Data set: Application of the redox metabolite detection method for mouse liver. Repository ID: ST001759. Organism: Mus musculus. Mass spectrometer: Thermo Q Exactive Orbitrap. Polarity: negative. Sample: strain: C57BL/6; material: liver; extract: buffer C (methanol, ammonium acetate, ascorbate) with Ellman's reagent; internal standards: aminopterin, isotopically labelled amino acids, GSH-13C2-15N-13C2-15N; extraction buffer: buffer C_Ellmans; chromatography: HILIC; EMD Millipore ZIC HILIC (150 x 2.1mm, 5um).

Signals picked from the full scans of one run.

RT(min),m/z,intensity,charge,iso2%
19.68,825.231,4.1e4,2,-
19.70,401.370,8.1e4,-,-
19.70,401.871,8.0e4,-,-
19.70,368.384,6.1e4,2,-
19.70,824.729,5.4e5,-,-
19.70,718.764,3.6e5,-,-
19.70,268.924,2.7e5,-,-
19.70,665.781,2.5e5,-,-
19.70,791.744,1.9e5,1,-
19.70,80.012,8.4e4,-,-
19.70,895.374,8.0e4,-,-
19.70,908.708,8.0e4,-,-
19.70,860.052,7.1e4,-,-
19.70,754.088,5.8e4,-,-
19.70,272.922,4.5e4,-,-
19.70,970.688,4.4e4,-,-
19.70,874.704,4.2e4,-,-
19.70,719.266,4.2e4,-,-
19.70,735.752,4.0e4,-,-
19.70,966.017,4.0e4,-,-
19.72,367.882,6.4e5,1,-
19.72,440.861,5.8e5,-,-
19.73,312.914,3.7e5,-,-
19.73,546.825,3.6e5,-,-
19.73,685.779,2.7e5,1,-
19.73,632.795,2.5e5,1,-
19.73,738.760,2.0e5,1,-
19.73,844.728,1.5e5,-,-
19.73,877.713,1.1e5,-,-
19.73,950.692,9.8e4,-,-
19.73,789.409,8.1e4,-,-
19.73,983.677,6.2e4,-,-
19.73,767.418,5.9e4,-,-
19.73,739.263,5.3e4,2,-
19.73,686.281,4.4e4,2,-
19.73,931.697,3.8e4,-,-
19.75,184.968,5.3e5,-,-
19.75,166.958,2.5e5,-,-
19.75,864.724,7.0e4,-,-
19.75,873.383,6.5e4,-,-
19.75,666.282,5.0e4,-,-
19.75,613.301,4.5e4,-,-
19.75,792.246,4.3e4,-,-
19.75,662.772,3.9e4,-,-
19.78,257.982,5.8e5,-,-
19.78,416.947,3.8e5,-,-
19.78,364.991,3.6e5,-,-
19.78,135.971,3.5e5,-,-
19.78,169.992,2.9e5,-,-
19.78,144.976,2.3e5,-,-
19.78,124.007,2.2e5,-,-
19.78,115.004,2.1e5,-,-
19.78,259.985,1.4e5,-,-
19.78,343.967,1.3e5,-,-
19.78,152.989,1.2e5,-,-
19.78,304.061,1.2e5,-,-
19.78,195.051,1.2e5,-,-
19.78,286.919,1.2e5,-,-
19.78,456.940,1.2e5,1,-
19.78,219.969,1.1e5,-,-
19.78,156.943,1.0e5,-,-
19.78,286.060,9.7e4,-,-
19.78,362.994,8.8e4,-,-
19.78,346.056,7.6e4,-,-
19.78,145.014,7.0e4,-,-
19.78,288.917,5.8e4,-,-
19.78,321.986,5.2e4,-,-
19.78,350.976,5.0e4,-,-
19.78,772.250,4.2e4,-,-
19.80,838.063,6.2e4,-,-
19.83,453.850,7.6e4,-,-
19.83,386.881,5.2e4,-,-
19.83,715.756,4.3e4,-,-
19.85,802.740,6.0e4,-,-
19.85,735.752,4.3e4,-,-
19.85,246.942,4.1e4,-,-
19.88,799.731,6.6e4,-,-
19.90,852.714,4.0e4,-,-
19.92,693.766,6.4e4,-,-
19.92,640.782,5.5e4,-,-
19.93,726.751,7.0e4,-,-
19.93,257.982,6.3e4,-,-
19.93,779.735,5.2e4,-,-
19.93,746.748,5.0e4,-,-
19.93,832.716,4.7e4,-,-
19.93,885.700,4.3e4,-,-
19.95,840.706,1.1e5,-,-
19.95,946.671,8.0e4,-,-
19.95,673.770,7.7e4,-,-
19.95,620.786,7.4e4,-,-
19.95,668.766,4.0e4,-,-
19.95,152.989,3.8e4,-,-
19.97,408.855,1.7e5,-,-
19.97,567.803,4.6e4,-,-
19.98,143.108,4.8e5,-,-
19.98,355.873,1.4e5,1,-
19.98,375.869,9.3e4,1,-
19.98,734.738,8.9e4,-,-
19.98,648.769,4.7e4,-,-
20.00,628.773,1.4e5,1,-
20.00,416.842,3.8e5,1,6
20.00,456.835,1.8e5,1,19
20.00,522.806,1.3e5,-,-
20.00,562.800,1.2e5,1,-
20.02,310.878,3.3e5,1,-
20.02,350.871,2.9e5,-,-
20.03,750.714,7.5e4,-,-
20.03,856.679,6.1e4,-,-
20.05,644.747,7.8e4,1,-
20.05,383.856,3.8e4,-,-
20.05,244.906,4.3e5,-,-
20.05,72.970,2.7e5,-,-
20.05,472.809,1.2e5,-,-
20.05,101.061,1.2e5,-,-
20.05,538.780,1.0e5,-,-
20.05,424.829,7.0e4,1,-
20.05,363.860,6.3e4,-,-
20.05,578.774,6.2e4,-,-
20.05,660.721,5.4e4,-,-
20.05,766.687,4.3e4,-,-
20.07,432.816,2.2e5,1,13
20.08,94.993,2.8e5,-,-
20.08,366.845,2.2e5,-,-
20.08,554.755,7.4e4,-,-
20.08,594.748,5.5e4,-,-
20.08,222.924,5.3e4,-,-
20.08,782.661,4.6e4,-,-
20.08,206.912,4.4e4,-,-
20.08,440.803,3.8e4,1,-
20.10,326.852,2.5e5,-,-
20.10,448.790,1.5e5,-,-
20.10,178.934,1.1e5,-,-
20.10,488.783,8.8e4,-,-
20.10,570.729,6.8e4,-,-
20.10,676.696,5.1e4,-,-
20.10,490.779,4.3e4,-,-
20.10,450.788,4.1e4,-,-
20.10,798.634,3.9e4,-,-
20.12,262.878,5.7e4,-,-
20.13,260.880,3.7e5,-,-
20.13,382.819,1.8e5,1,23
20.13,464.764,1.3e5,1,29
20.13,504.756,8.9e4,-,-
20.13,586.703,6.9e4,-,-
20.15,182.931,1.3e5,-,-
20.15,344.824,5.2e4,-,-
20.15,692.670,4.3e4,-,-
20.18,89.024,4.4e5,-,-
20.18,342.826,2.7e5,-,-
20.18,156.952,1.9e5,-,-
20.18,398.793,1.8e5,-,-
20.18,306.985,9.8e4,-,-
20.18,520.730,8.1e4,-,-
20.18,257.982,7.8e4,-,-
20.18,602.677,7.1e4,-,-
20.18,364.991,4.2e4,-,-
20.20,480.738,1.2e5,-,-
20.20,138.942,3.2e5,-,-
20.20,139.976,1.8e5,-,-
20.20,400.790,5.7e4,-,-
20.20,482.736,5.5e4,-,-
20.23,620.650,4.4e4,-,-
20.26,618.653,7.6e4,-,-
20.26,536.704,6.7e4,-,-
20.28,580.695,3.9e4,-,-
20.31,89.024,4.0e5,-,-
20.33,432.921,1.9e5,1,13
20.33,306.985,1.4e5,-,-
20.33,257.982,1.1e5,-,-
20.33,359.941,4.8e4,-,-
20.33,364.991,4.2e4,-,-
20.36,96.978,5.6e4,-,-
20.38,118.958,3.8e5,-,-
20.38,298.862,4.5e4,-,-
20.41,634.626,9.3e4,-,-
20.41,596.670,7.1e4,-,-
20.41,636.624,4.9e4,-,-
20.43,95.986,5.6e5,-,-
20.43,138.942,2.0e5,-,-
20.45,432.738,1.0e5,-,-
20.46,139.976,3.1e5,-,-
20.46,438.772,4.3e4,-,-
20.46,752.557,4.0e4,-,-
20.48,872.498,4.2e4,-,-
20.51,134.970,6.2e4,-,-
20.51,614.643,5.4e4,-,-
20.51,218.914,5.3e4,-,-
20.51,118.964,5.2e4,-,-
20.51,772.541,4.8e4,-,-
20.51,97.984,4.2e4,-,-
20.53,652.598,6.6e4,-,-
20.53,376.772,1.6e5,-,-
20.53,172.926,1.4e5,-,-
20.53,474.731,1.1e5,-,-
20.53,338.816,8.4e4,-,-
20.53,734.583,4.5e4,-,-
20.56,292.828,6.1e5,-,-
20.56,238.859,5.0e5,-,-
20.56,143.108,4.5e5,-,-
20.56,118.958,4.5e5,-,-
